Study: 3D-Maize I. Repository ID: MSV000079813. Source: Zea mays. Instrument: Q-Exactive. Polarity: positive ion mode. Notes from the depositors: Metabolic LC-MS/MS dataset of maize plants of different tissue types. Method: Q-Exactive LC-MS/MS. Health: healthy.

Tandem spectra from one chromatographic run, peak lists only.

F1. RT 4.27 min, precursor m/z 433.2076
**above 33% of base peak** 155.0703
**8-33%** 433.2060, 217.1070, 173.0833, 111.0457, 156.0759
**below 8%** 389.1880, 83.0505, 365.2839, 129.0563, 127.0772, 202.1093, 81.0711

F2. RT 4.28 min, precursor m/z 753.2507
**above 33% of base peak** 753.2502
**8-33%** 147.0444, 392.1313, 362.1176, 377.1052
**below 8%** 393.1324, 361.1090, 363.1230, 556.1743, 462.0937, 161.0616, 217.0875, 309.7254, 233.8783

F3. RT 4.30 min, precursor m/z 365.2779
**above 33% of base peak** 307.2717, 126.0527, 262.2139, 240.2320
**8-33%** 308.2748, 263.2224, 241.2350
**below 8%** 147.0459, 123.1183, 262.1888, 319.1448, 81.0709, 127.0575, 301.1351

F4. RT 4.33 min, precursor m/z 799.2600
**above 33% of base peak** 147.0441, 131.0493
**8-33%** 207.0684, 205.0504, 755.2784, 161.0618, 753.2701, 163.0773
**below 8%** 754.2702, 103.0558, 177.0562, 756.2792, 591.1885, 133.0662

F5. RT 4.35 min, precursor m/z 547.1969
**above 33% of base peak** 147.0440
**8-33%** 383.1493, 119.0508, 148.0476
**below 8%** 384.1596, 167.0726, 351.1286, 229.0892, 219.0682, 291.1059, 231.1055, 301.0758, 107.0508, 91.0556

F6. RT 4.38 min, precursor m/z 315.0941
**above 33% of base peak** 297.0869, 150.0550, 283.0963
**8-33%** 194.0449, 298.0903, 166.0501, 161.0594, 284.1003, 282.0683, 223.0786, 95.0506, 255.1056
**below 8%** 151.0603, 123.1184

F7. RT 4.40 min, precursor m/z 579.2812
**above 33% of base peak** 579.2775, 147.0440
**8-33%** 349.2435, 119.0493
**below 8%** 191.0700, 148.0495, 167.0725, 91.0557, 350.2477, 381.2712, 275.2052, 547.2085, 207.0678, 205.0897

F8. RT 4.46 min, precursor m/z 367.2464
**above 33% of base peak** 367.2453
**8-33%** 291.1065, 137.0600, 335.0977, 337.1066, 161.0621
**below 8%** 199.0783, 263.1102, 81.0712, 231.0834, 259.0786, 147.0456, 323.1299, 123.1182

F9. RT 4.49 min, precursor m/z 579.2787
**above 33% of base peak** 579.2773
**8-33%** 533.2722, 147.0441
**below 8%** 534.2755, 275.2010, 177.0572, 145.0302, 167.0724, 349.2454, 178.0597, 148.0486, 363.2202, 350.2476, 133.0294

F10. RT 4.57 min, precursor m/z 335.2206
**above 33% of base peak** 335.2250
**8-33%** 95.0868, 123.1181
**below 8%** 81.0709, 235.0996, 109.1029, 202.1093, 107.0871, 291.2013, 93.0709, 109.0655, 123.0819, 79.0554

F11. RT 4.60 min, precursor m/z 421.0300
**above 33% of base peak** 421.0256
**below 8%** 140.0263, 265.0537, 253.0529, 258.0782, 293.0478, 156.0211, 403.0156, 230.0854, 281.0381, 257.0749, 222.0020, 229.0801, 267.0529

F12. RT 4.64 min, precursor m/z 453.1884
**above 33% of base peak** 453.1884
**below 8%** 319.1151

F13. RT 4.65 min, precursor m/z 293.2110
**above 33% of base peak** 275.2004, 95.0496, 93.0704, 237.1484, 95.0860, 151.1117, 107.0859, 133.1012, 119.0872, 81.0705, 121.1014
**8-33%** 135.0806, 79.0549, 105.0715

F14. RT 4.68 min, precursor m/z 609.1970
**above 33% of base peak** 147.0441
**8-33%** 237.0801, 191.0705, 235.1007, 119.0507, 148.0501, 207.0682, 445.1577, 177.0575, 136.0635
**below 8%** 181.0507, 413.1273, 149.0620, 91.0556

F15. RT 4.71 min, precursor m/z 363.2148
**above 33% of base peak** 363.2141
**below 8%** 294.1439, 184.1359, 167.0716, 113.0611, 90.9783, 293.1393, 81.0708, 93.0714, 97.0666, 123.1181, 302.1614, 124.1129, 173.0833

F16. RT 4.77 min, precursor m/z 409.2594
**above 33% of base peak** 409.2584, 322.3106, 393.3837
**8-33%** 343.1319
**below 8%** 323.3204, 147.0464, 81.0713, 394.3913, 337.2091, 339.3417, 123.1187, 319.1979, 109.1027, 93.0710

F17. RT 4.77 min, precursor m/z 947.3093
**above 33% of base peak** 161.0598, 147.0441, 783.2600, 133.0649
**8-33%** 207.0653, 105.0704, 193.0862, 784.2636, 205.0506, 191.0733, 591.1931, 162.0657, 177.0573, 175.0395

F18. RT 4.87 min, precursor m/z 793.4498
**above 33% of base peak** 437.1936
**8-33%** 438.1968, 379.2458
**below 8%** 380.2499, 439.2012

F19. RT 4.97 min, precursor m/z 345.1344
**above 33% of base peak** 313.1069, 314.1110
**8-33%** 295.1014, 191.0702, 131.0494, 285.1118, 253.0856, 291.1956, 225.0914
**below 8%** 87.0446, 270.0885, 267.1057, 299.0963, 315.1215

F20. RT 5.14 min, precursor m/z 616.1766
**above 33% of base peak** 616.1767, 557.1635
**8-33%** 558.1664, 498.1503
**below 8%** 105.0715, 499.1533, 559.1721, 89.0613, 87.0454, 172.0992, 133.0873

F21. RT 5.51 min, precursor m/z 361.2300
**above 33% of base peak** 361.2344
**8-33%** 321.2391, 292.1643, 95.0860
**below 8%** 261.1458, 81.0714, 317.2509, 277.1456, 293.1707, 109.1022, 123.1182, 121.1025, 297.2466, 315.2351

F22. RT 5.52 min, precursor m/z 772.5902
**above 33% of base peak** 184.0733
**8-33%** 137.0597, 277.1796, 86.0970, 613.4459
**below 8%** 614.4500, 185.0768, 125.0000, 295.1901, 337.2734, 81.0705, 249.1848, 278.1831, 231.1743

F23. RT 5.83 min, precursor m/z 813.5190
**above 33% of base peak** 184.0734
**8-33%** 813.5096, 86.0970
**below 8%** 185.0769, 125.0001, 519.2926, 535.2849, 117.0913, 104.1074, 133.0859, 102.0681, 85.0767, 89.0603, 168.1068

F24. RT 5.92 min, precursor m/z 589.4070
**above 33% of base peak** 177.0546
**8-33%** 145.0284, 178.0606
**below 8%** 277.2158, 95.0870, 81.0713, 295.2311, 93.0713, 109.1027, 177.0336, 133.0878, 89.0610, 107.0869, 121.1032

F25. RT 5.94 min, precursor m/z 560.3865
**above 33% of base peak** 403.2031, 515.3284, 347.1403, 459.2657, 404.2064
**8-33%** 291.0777, 516.3322, 460.2685, 348.1440
**below 8%** 197.0363, 292.0816, 517.3407, 403.1534, 405.2095

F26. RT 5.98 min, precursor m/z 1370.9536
**above 33% of base peak** 495.2659, 663.4536, 551.3284, 607.3913, 439.2033, 664.4570
**8-33%** 496.2689, 608.3945, 552.3320, 383.1406, 440.2063, 708.5109
**below 8%** 327.0780, 709.5119

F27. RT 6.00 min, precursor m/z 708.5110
**above 33% of base peak** 495.2657, 439.2030, 607.3907, 551.3281, 663.4531, 496.2690
**8-33%** 383.1403, 608.3938, 664.4565, 552.3315, 440.2064, 327.0776, 384.1438
**below 8%** 497.2720

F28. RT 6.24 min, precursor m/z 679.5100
**above 33% of base peak** 679.5127, 184.0734
**8-33%** 495.2660, 367.2525, 423.2714, 439.2134, 551.3367, 133.0875, 607.4025
**below 8%** 663.4656, 383.1450, 117.0927, 89.0610, 313.2780

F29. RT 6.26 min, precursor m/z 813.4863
**above 33% of base peak** 813.4910, 184.0734
**8-33%** 86.0970
**below 8%** 117.0926, 133.0878, 89.0611, 125.0014, 80.0558, 102.0685, 185.0781, 146.0952, 87.0453, 95.0866, 104.1082

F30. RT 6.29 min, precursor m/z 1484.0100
**above 33% of base peak** 797.5178, 184.0734, 798.5192
**8-33%** 519.2941
**below 8%** 597.4948, 86.0977, 520.3040, 799.5324, 95.0868, 85.0297, 134.9830, 335.2644, 783.4019, 235.8678

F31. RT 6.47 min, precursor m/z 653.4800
**above 33% of base peak** 653.4750, 317.2084
**8-33%** 373.2343
**below 8%** 318.2119, 81.0713, 95.0870, 337.2796, 317.1754, 374.2438, 83.0869, 102.0690, 117.0924, 109.1025, 119.0864

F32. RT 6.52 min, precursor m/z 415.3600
**above 33% of base peak** 151.0754
**8-33%** 177.0937, 191.1067, 205.1224, 152.0786
**below 8%** 415.3634, 165.0934, 83.0869, 95.0870, 85.1024, 153.0562, 192.1117, 178.0960, 97.1025

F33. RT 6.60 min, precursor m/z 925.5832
**above 33% of base peak** 925.5839
**8-33%** 683.3593, 645.3472
**below 8%** 684.3799, 483.3019, 405.1438, 521.3189, 646.3640, 81.0712, 97.0298, 87.0450, 89.0608, 347.1003, 184.0762

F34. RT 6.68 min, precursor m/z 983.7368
**above 33% of base peak** 553.3896, 313.1805
**8-33%** 554.3930, 187.0366, 314.1840
**below 8%** 453.3333, 555.3897, 454.3366, 263.1983

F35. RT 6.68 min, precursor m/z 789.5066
**above 33% of base peak** 789.5102
**8-33%** 184.0733, 533.2712, 117.0926, 511.2878, 102.0680
**below 8%** 534.2841, 177.1148, 124.0823, 80.0557, 87.0455, 146.0958, 89.0611, 168.1094

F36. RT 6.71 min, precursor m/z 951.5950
**above 33% of base peak** 951.6005
**8-33%** 681.3465, 682.3492, 673.3774, 184.0761
**below 8%** 405.1448, 133.0877, 519.3033, 97.0297, 89.0611, 674.3881, 85.0295, 91.0402, 117.0922

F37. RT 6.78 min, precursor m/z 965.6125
**above 33% of base peak** 965.6149
**8-33%** 683.3627, 685.3811, 684.3805, 405.1449, 85.0298
**below 8%** 97.0297, 686.3937, 81.0712, 523.3303, 95.0868, 347.0999, 521.3143, 109.1028

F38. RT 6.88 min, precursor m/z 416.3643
**above 33% of base peak** 151.0754, 416.3647
**8-33%** 191.1066, 150.0676, 152.0792
**below 8%** 177.0910, 192.1100, 164.0832, 205.1222, 123.0808, 122.0728, 178.0946

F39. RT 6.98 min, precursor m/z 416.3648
**above 33% of base peak** 151.0755, 416.3647
**8-33%** 191.1067, 150.0676, 152.0797
**below 8%** 177.0908, 164.0832, 192.1100, 205.1211, 122.0730, 95.0862, 83.0861, 123.0807

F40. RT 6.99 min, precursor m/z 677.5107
**above 33% of base peak** 677.5074
**8-33%** 435.2820, 590.4754, 102.0691, 184.0761, 128.0335
**below 8%** 146.0940, 117.0926, 80.0550, 124.0808, 89.0603, 591.4833, 348.2574, 133.0875

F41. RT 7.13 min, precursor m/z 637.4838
**above 33% of base peak** 637.4800
**below 8%** 102.0692, 190.1227, 357.2461, 117.0924, 337.2803, 124.0821, 95.0870, 335.2620, 81.0711, 133.0876, 89.0609, 146.0954, 359.2597

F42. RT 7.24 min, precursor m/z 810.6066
**above 33% of base peak** 810.6063
**8-33%** 184.0733
**below 8%** 86.0978, 197.0836, 500.3284, 87.0456, 117.0928, 89.0611, 95.0868, 146.9827, 125.0012, 102.0687, 146.0951, 124.0817

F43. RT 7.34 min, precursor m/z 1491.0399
**above 33% of base peak** 184.0734
**8-33%** 146.9818, 86.0970, 780.5505, 804.5521
**below 8%** 597.4844, 782.5646, 621.4855, 781.5579, 125.0001, 721.4780, 805.5526, 745.4758, 598.4883

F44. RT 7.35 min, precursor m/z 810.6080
**above 33% of base peak** 810.6073, 184.0733
**below 8%** 117.0927, 102.0690, 197.0835, 86.0977, 89.0611, 124.0817, 146.0952, 175.1340, 95.0868, 87.0453, 133.0872, 146.9828

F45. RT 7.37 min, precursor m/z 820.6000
**above 33% of base peak** 820.5907
**below 8%** 162.9579, 86.0978, 117.0928, 761.4688, 184.0761, 753.4587, 112.0887, 89.0612, 124.0822, 762.4700, 102.0691, 168.1085, 510.3128

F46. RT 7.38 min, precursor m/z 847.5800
**above 33% of base peak** 847.5840
**8-33%** 146.9817, 780.5546, 597.4865, 89.0611, 781.5679, 87.0456, 184.0758, 117.0923, 86.0977
**below 8%** 721.4912, 102.0684, 146.0950, 81.0710

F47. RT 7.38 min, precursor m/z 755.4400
**above 33% of base peak** 184.0733
**8-33%** 86.0970
**below 8%** 325.2114, 475.2195, 156.9638, 125.0000, 599.5041, 185.0773, 453.2389, 476.2220, 81.0705, 95.0861, 600.5072

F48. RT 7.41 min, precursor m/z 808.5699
**above 33% of base peak** 808.5695, 184.0734
**8-33%** 146.9820, 86.0978, 117.0927, 146.0959, 197.0827
**below 8%** 133.0871, 625.5201, 89.0610, 102.0687, 109.1021, 124.0818, 87.0453

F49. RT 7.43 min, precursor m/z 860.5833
**above 33% of base peak** 792.5956, 793.5992
**8-33%** 794.5999
**below 8%** 104.9937, 814.5912, 184.0754

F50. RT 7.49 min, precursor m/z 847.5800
**above 33% of base peak** 847.5864, 146.9818
**8-33%** 780.5519, 184.0759, 597.4979, 86.0979, 721.4937, 197.0828, 124.0816, 80.0557, 575.5120, 117.0925, 781.5646, 89.0610

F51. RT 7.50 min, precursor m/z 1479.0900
**above 33% of base peak** 792.5956, 793.5989, 262.2532
**8-33%** 184.0762
**below 8%** 572.5402, 590.5639, 134.9837, 794.6158, 263.2604, 709.4943, 752.6179, 280.2666, 597.4928

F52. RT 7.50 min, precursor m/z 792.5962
**above 33% of base peak** 792.5958
**below 8%** 482.3086, 184.0734, 376.3182, 146.9837, 483.3121, 185.0425, 612.5302, 630.5446

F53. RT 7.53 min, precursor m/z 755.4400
**above 33% of base peak** 184.0734
**8-33%** 86.0970, 325.2117, 156.9638, 475.2189
**below 8%** 453.2369, 125.0001, 81.0706, 196.9951, 185.0774, 599.5065, 95.0861, 476.2229, 117.0916

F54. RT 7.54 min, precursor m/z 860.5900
**above 33% of base peak** 792.5952, 793.5992
**8-33%** 794.6012
**below 8%** 184.0753, 104.9933, 151.0987, 87.0456, 117.0924, 102.0686, 89.0609

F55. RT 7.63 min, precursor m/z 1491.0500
**above 33% of base peak** 184.0734, 146.9818
**8-33%** 86.0970, 780.5514, 804.5507, 597.4881, 781.5562
**below 8%** 782.5705, 621.4858, 721.4774, 125.0001, 745.4750, 598.4995, 599.5115

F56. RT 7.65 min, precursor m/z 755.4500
**above 33% of base peak** 184.0734
**8-33%** 755.4594, 325.2111, 86.0970, 156.9639, 475.2200
**below 8%** 453.2371, 125.0001, 196.9949, 124.9378, 476.2234, 600.5057, 81.0706, 102.0681

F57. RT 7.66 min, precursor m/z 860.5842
**above 33% of base peak** 792.5959, 793.5982
**8-33%** 794.6166, 102.0691, 89.0612, 124.0823, 87.0453
**below 8%** 168.1079, 554.3827, 80.0556, 117.0924, 81.0322, 146.0953, 133.0869

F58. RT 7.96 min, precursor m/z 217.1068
**above 33% of base peak** 158.0811, 217.1060, 155.0703, 172.9530, 87.0455, 173.0810
**8-33%** 111.0444, 190.9646, 86.0616, 172.0993, 101.0611, 129.0560, 194.9460, 154.9432

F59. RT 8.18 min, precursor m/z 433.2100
**above 33% of base peak** 155.0703, 433.2075
**8-33%** 173.0810, 217.1072, 111.0457, 156.0740
**below 8%** 389.1866, 90.9780, 129.0559, 83.0504, 220.9370, 127.0763

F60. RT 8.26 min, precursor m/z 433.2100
**above 33% of base peak** 155.0703, 433.2067
**8-33%** 173.0811, 217.1071, 111.0458, 156.0738, 389.1796
**below 8%** 83.0506, 127.0766, 90.9779, 220.9371, 174.0859, 199.0991

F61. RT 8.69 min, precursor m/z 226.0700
**above 33% of base peak** 158.0812, 90.9772, 170.0811, 208.0606, 165.0443, 180.0683
**8-33%** 155.0599, 163.9427, 203.9409, 184.9718, 178.0515, 181.9519, 160.0988, 146.9630

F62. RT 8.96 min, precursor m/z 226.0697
**above 33% of base peak** 158.0813
**8-33%** 170.0812, 90.9782, 165.0423, 208.0639, 155.0598, 180.0679, 163.9426, 181.9533, 184.9715
**below 8%** 86.0613, 159.0866, 169.0750, 226.0732
